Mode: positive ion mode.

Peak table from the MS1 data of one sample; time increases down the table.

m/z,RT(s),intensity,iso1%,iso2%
102.015,401,1.6e1,-,-
110.020,402,2.3e1,-,-
171.996,402,1.5e1,-,-
201.003,403,7.1e0,-,-
467.284,403,7.1e0,-,-
171.140,404,6.1e0,-,-
143.962,404,6.1e0,-,-
112.952,405,1.1e1,-,-
154.999,405,1.8e1,-,-
112.513,405,5.1e0,-,-
184.985,406,8.1e0,-,-
467.267,406,7.0e0,-,-
112.017,407,2.8e1,-,-
128.954,409,5.2e1,-,-
102.091,409,7.8e0,-,-
131.968,411,6.1e0,-,-
149.956,411,8.1e0,-,-
139.025,411,6.1e0,-,-
154.994,412,1.6e1,-,-
125.975,412,8.1e0,-,-
110.019,413,2.2e1,-,-
115.957,413,1.6e1,-,-
142.965,413,7.1e0,-,-
183.971,413,7.1e0,-,-
111.983,413,2.1e1,-,-
199.996,413,6.1e0,-,-
171.989,414,1.4e1,-,-
241.888,414,1.2e1,-,-
112.516,414,6.1e0,-,-
102.015,415,1.9e1,-,-
139.992,415,1.2e1,-,-
236.939,415,9.1e0,-,-
102.009,415,1.5e1,-,-
143.962,415,9.7e0,-,-
208.941,417,1.1e1,-,-
113.014,417,7.1e0,-,-
110.017,418,2.6e1,-,-
126.965,419,1.0e1,-,-
143.044,419,8.1e0,-,-
213.885,420,5.3e0,-,-
156.969,420,1.4e1,-,-
243.887,421,6.1e0,-,-
115.964,421,2.3e1,-,-
130.011,421,1.4e1,-,-
102.013,421,1.3e1,-,-
169.978,422,2.0e1,-,-
145.930,422,1.2e1,-,-
158.007,423,2.8e1,-,-
102.090,423,1.1e1,-,-
100.508,424,2.0e1,-,-
154.998,424,1.5e1,-,-
149.951,424,6.1e0,-,-
140.997,425,8.6e0,-,-
169.973,425,1.2e1,-,-
330.069,426,2.6e1,-,-
258.898,426,6.1e0,-,-
182.981,426,1.5e1,-,-
102.009,426,1.2e1,-,-
159.967,427,1.5e1,-,-
303.880,427,8.1e0,-,-
184.980,428,1.4e1,-,-
549.132,428,2.0e1,-,-
114.970,428,9.1e0,-,-
113.019,429,6.1e0,-,-
360.271,430,4.8e1,-,-
267.068,430,4.3e1,-,-
159.117,430,4.1e1,-,-
679.427,430,4.1e1,-,-
311.217,430,3.4e1,-,-
692.353,430,2.5e1,-,-
135.117,430,2.3e1,-,-
133.100,430,2.2e1,-,-
335.178,431,1.4e1,-,-
143.033,432,7.1e0,-,-
111.984,433,2.0e1,-,-
258.886,433,8.1e0,-,-
158.004,434,2.8e1,-,-
156.974,434,1.1e1,-,-
130.008,435,1.4e1,-,-
111.517,435,1.0e1,-,-
112.519,435,8.1e0,-,-
102.090,436,1.1e1,-,-
143.959,436,1.4e1,-,-
100.506,437,1.5e1,-,-
112.954,438,1.1e1,-,-
137.989,438,9.1e0,-,-
145.927,439,1.3e1,-,-
331.083,439,1.2e1,-,-
549.122,439,6.1e0,-,-
113.016,439,8.1e0,-,-
169.972,440,1.6e1,-,-
156.960,440,7.4e0,-,-
186.955,441,4.8e1,-,-
154.993,441,2.7e1,-,-
111.984,442,2.4e1,-,-
241.890,442,1.5e1,-,-
485.287,443,9.1e0,-,-
113.016,443,8.1e0,-,-
101.506,443,6.1e0,-,-
110.019,444,2.7e1,-,-
303.889,444,8.1e0,-,-
169.975,444,1.8e1,-,-
130.010,444,1.6e1,-,-
1564.933,444,6.1e0,-,-
112.017,445,3.2e1,-,-
184.978,447,1.5e1,-,-
102.094,447,1.3e1,-,-
100.509,448,1.9e1,-,-
111.521,449,1.1e1,-,-
116.975,449,6.1e0,-,-
137.984,450,1.0e1,-,-
242.893,450,5.1e0,-,-
143.964,451,1.3e1,-,-
182.978,452,1.8e1,-,-
145.932,452,1.8e1,-,-
158.000,452,3.0e1,-,-
147.120,453,3.7e1,-,-
115.964,453,1.7e1,-,-
143.043,453,6.1e0,-,-
154.988,454,2.3e1,-,-
117.964,454,8.1e0,-,-
128.954,454,5.2e1,-,-
367.146,456,3.2e1,-,-
107.090,456,1.2e1,-,-
683.465,456,5.2e1,-,-
133.102,456,4.1e1,-,-
712.399,456,4.1e1,-,-
625.461,456,2.8e1,-,-
151.116,456,2.5e1,-,-
363.297,456,1.6e1,-,-
376.306,457,5.6e1,-,-
267.067,457,4.5e1,-,-
713.389,457,2.6e1,-,-
167.143,457,2.3e1,-,-
111.077,457,1.0e1,-,-
111.983,458,2.0e1,-,-
102.017,458,7.1e0,-,-
182.976,459,2.1e1,-,-
158.005,459,2.3e1,-,-
126.971,459,6.1e0,-,-
117.958,460,9.1e0,-,-
116.978,460,5.6e0,-,-
111.518,460,1.3e1,-,-
258.896,460,9.1e0,-,-
113.017,460,9.1e0,-,-
186.956,461,4.3e1,-,-
154.991,461,1.7e1,-,-
100.011,461,6.1e0,-,-
114.973,462,1.2e1,-,-
105.070,462,2.1e1,-,-
182.960,462,7.1e0,-,-
119.085,463,4.8e1,-,-
137.133,463,4.8e1,-,-
133.103,463,3.5e1,-,-
452.217,463,3.3e1,-,-
123.079,463,1.3e1,-,-
297.095,463,9.1e0,-,-
467.277,463,1.9e1,-,-
167.139,463,1.2e1,-,-
186.955,465,4.5e1,-,-
143.958,465,1.2e1,-,-
112.519,465,7.1e0,-,-
102.014,466,1.3e1,-,-
141.959,467,5.3e1,-,-
113.013,468,1.0e1,-,-
182.974,468,2.1e1,-,-
101.503,468,7.5e0,-,-
143.042,469,1.0e1,-,-
156.970,469,1.6e1,-,-
111.519,469,1.3e1,-,-
485.284,470,8.1e0,-,-
161.135,470,7.1e0,-,-
130.009,470,2.0e1,-,-
169.978,471,1.9e1,-,-
141.963,471,5.4e1,-,-
145.932,471,1.3e1,-,-
139.027,472,8.0e0,-,-
100.507,473,1.9e1,-,-
110.017,474,2.7e1,-,-
303.882,474,1.1e1,-,-
156.966,474,8.1e0,-,-
176.973,474,7.1e0,-,-
140.958,474,5.6e0,-,-
186.960,475,4.4e1,-,-
141.960,476,5.7e1,-,-
139.986,476,2.2e1,-,-
158.001,477,2.8e1,-,-
111.516,477,1.4e1,-,-
115.963,478,1.9e1,-,-
159.969,478,1.5e1,-,-
171.988,478,1.4e1,-,-
112.960,479,1.6e1,-,-
114.965,480,1.3e1,-,-
143.961,481,1.6e1,-,-
115.966,482,2.2e1,-,-
154.991,482,2.0e1,-,-
130.012,482,2.0e1,-,-
112.962,484,1.7e1,-,-
143.956,484,1.2e1,-,-
139.023,484,1.0e1,-,-
158.006,485,2.9e1,-,-
171.993,485,1.8e1,-,-
114.974,485,1.3e1,-,-
126.951,487,5.1e0,-,-
201.007,487,8.1e0,-,-
139.993,488,2.0e1,-,-
112.015,489,5.0e1,-,-
112.527,489,5.1e0,-,-
145.925,490,1.5e1,-,-
155.005,490,1.4e1,-,-
127.970,490,6.1e0,-,-
199.993,490,5.1e0,-,-
182.983,490,1.5e1,-,-
137.992,491,9.9e0,-,-
130.009,491,2.0e1,-,-
184.988,491,1.1e1,-,-
143.035,491,6.7e0,-,-
158.002,492,3.0e1,-,-
241.881,492,2.1e1,-,-
258.891,492,1.1e1,-,-
138.979,492,6.0e0,-,-
139.983,493,1.8e1,-,-
112.961,493,1.6e1,-,-
112.516,493,1.0e1,-,-
111.519,494,1.9e1,-,-
169.977,494,2.5e1,-,-
171.997,494,1.3e1,-,-
538.185,495,6.1e0,-,-
143.956,496,1.2e1,-,-
193.157,496,1.0e1,-,-
154.993,497,2.1e1,-,-
139.990,497,1.4e1,-,-
102.092,497,9.1e0,-,-
112.958,498,1.7e1,-,-
156.972,498,1.5e1,-,-
143.959,498,1.4e1,-,-
117.939,498,1.2e1,-,-
229.208,498,7.1e0,-,-
115.965,498,2.5e1,-,-
201.005,499,7.1e0,-,-
250.182,499,7.1e0,-,-
228.195,499,5.1e1,-,-
113.016,499,6.1e0,-,-
117.962,500,1.1e1,-,-
102.087,500,9.1e0,-,-
137.960,501,7.1e0,-,-
114.973,501,1.3e1,-,-
139.985,502,1.7e1,-,-
125.981,502,5.1e0,-,-
127.974,502,7.1e0,-,-
126.952,502,7.1e0,-,-
111.519,503,1.5e1,-,-
112.960,505,1.3e1,-,-
171.991,505,1.2e1,-,-
110.519,505,5.1e0,-,-
154.984,506,1.8e1,-,-
182.977,506,1.4e1,-,-
102.011,506,1.2e1,-,-
111.522,507,1.6e1,-,-
112.514,507,8.1e0,-,-
145.931,507,1.6e1,-,-
114.967,508,1.3e1,-,-
111.983,508,3.6e1,-,-
236.929,508,1.2e1,-,-
125.963,508,6.1e0,-,-
126.951,509,6.1e0,-,-
449.260,509,1.3e1,-,-
111.518,510,1.6e1,-,-
149.950,510,9.1e0,-,-
313.278,510,7.1e0,-,-
171.154,510,5.1e0,-,-
158.004,511,2.7e1,-,-
139.985,511,2.2e1,-,-
145.933,512,1.6e1,-,-
112.015,512,5.1e1,-,-
100.509,512,2.4e1,-,-
182.984,512,1.7e1,-,-
116.976,512,7.6e0,-,-
165.991,513,8.0e0,-,-
100.013,513,7.9e0,-,-
303.888,514,7.3e0,-,-
102.013,515,1.1e1,-,-
137.981,516,6.1e0,-,-
117.957,518,9.1e0,-,-
114.973,518,6.1e0,-,-
260.879,518,6.1e0,-,-
102.096,518,1.0e1,-,-
143.047,518,6.1e0,-,-
169.978,519,1.5e1,-,-
158.003,519,2.9e1,-,-
156.970,519,1.5e1,-,-
101.064,519,8.1e0,-,-
112.518,520,1.0e1,-,-
199.978,520,6.1e0,-,-
111.520,520,1.6e1,-,-
176.971,520,9.1e0,-,-
115.968,521,1.8e1,-,-
142.967,522,1.1e1,-,-
153.985,522,6.1e0,-,-
102.008,523,7.1e0,-,-
110.522,523,6.1e0,-,-
143.961,524,1.5e1,-,-
159.966,524,1.3e1,-,-
467.270,524,1.3e1,-,-
145.935,524,1.4e1,-,-
111.984,525,2.4e1,-,-
115.967,525,2.1e1,-,-
113.015,526,1.2e1,-,-
176.983,526,5.1e0,-,-
125.972,526,6.9e0,-,-
154.990,527,1.8e1,-,-
112.016,528,5.5e1,-,-
128.951,529,5.0e1,-,-
171.994,530,1.7e1,-,-
186.959,530,5.0e1,-,-
102.013,532,1.4e1,-,-
241.890,532,1.5e1,-,-
169.972,532,1.2e1,-,-
130.009,533,1.7e1,-,-
126.952,533,7.1e0,-,-
114.973,535,1.2e1,-,-
100.008,535,7.1e0,-,-
467.275,535,1.4e1,-,-
184.983,536,1.3e1,-,-
110.520,536,6.1e0,-,-
144.987,536,5.1e0,-,-
127.967,536,5.1e0,-,-
111.524,537,1.6e1,-,-
485.286,537,9.1e0,-,-
126.947,537,5.1e0,-,-
165.988,537,7.1e0,-,-
147.962,537,5.8e0,-,-
158.003,538,3.4e1,-,-
112.962,538,1.6e1,-,-
113.014,538,1.1e1,-,-
111.981,538,2.3e1,-,-
208.940,539,6.1e0,-,-
111.984,540,2.0e1,-,-
291.189,540,1.0e1,-,-
112.014,541,4.7e1,-,-
143.959,541,1.6e1,-,-
100.014,541,6.0e0,-,-
167.986,541,5.1e0,-,-
141.961,542,5.3e1,-,-
125.973,542,6.1e0,-,-
100.506,544,2.2e1,-,-
158.006,544,2.2e1,-,-
111.522,545,1.5e1,-,-
115.970,545,1.8e1,-,-
145.930,545,1.1e1,-,-
101.071,545,8.1e0,-,-
139.024,546,6.1e0,-,-
127.037,546,6.1e0,-,-
143.045,546,5.1e0,-,-
130.005,546,1.5e1,-,-
159.965,546,1.1e1,-,-
100.508,547,1.7e1,-,-
169.978,547,1.6e1,-,-
337.273,547,9.1e0,-,-
369.163,548,3.9e1,-,-
147.063,548,2.1e1,-,-
426.142,548,1.0e1,-,-
486.096,548,5.3e1,-,-
791.373,548,3.9e1,-,-
119.045,548,1.6e1,-,-
811.294,548,1.2e1,-,-
113.014,548,1.0e1,-,-
281.096,549,4.3e1,-,-
419.229,549,4.1e1,-,-
201.009,549,9.5e0,-,-
156.963,549,1.3e1,-,-
112.517,549,9.1e0,-,-
155.973,549,7.1e0,-,-
102.089,550,1.0e1,-,-
125.979,550,7.1e0,-,-
288.290,550,2.7e1,-,-
149.948,550,7.1e0,-,-
139.990,551,2.4e1,-,-
111.518,551,1.8e1,-,-
101.509,551,5.4e0,-,-
169.978,552,1.8e1,-,-
184.985,552,1.6e1,-,-
105.070,553,9.1e0,-,-
110.016,553,2.9e1,-,-
159.961,553,1.2e1,-,-
110.516,553,6.1e0,-,-
114.970,554,1.3e1,-,-
112.518,554,1.1e1,-,-
117.958,554,9.8e0,-,-
111.981,555,2.6e1,-,-
117.952,555,1.2e1,-,-
171.988,555,1.0e1,-,-
112.960,556,2.1e1,-,-
147.972,556,5.9e0,-,-
184.981,557,1.8e1,-,-
102.094,557,8.1e0,-,-
467.281,557,1.4e1,-,-
337.267,557,9.1e0,-,-
101.074,558,6.1e0,-,-
100.007,558,5.4e0,-,-
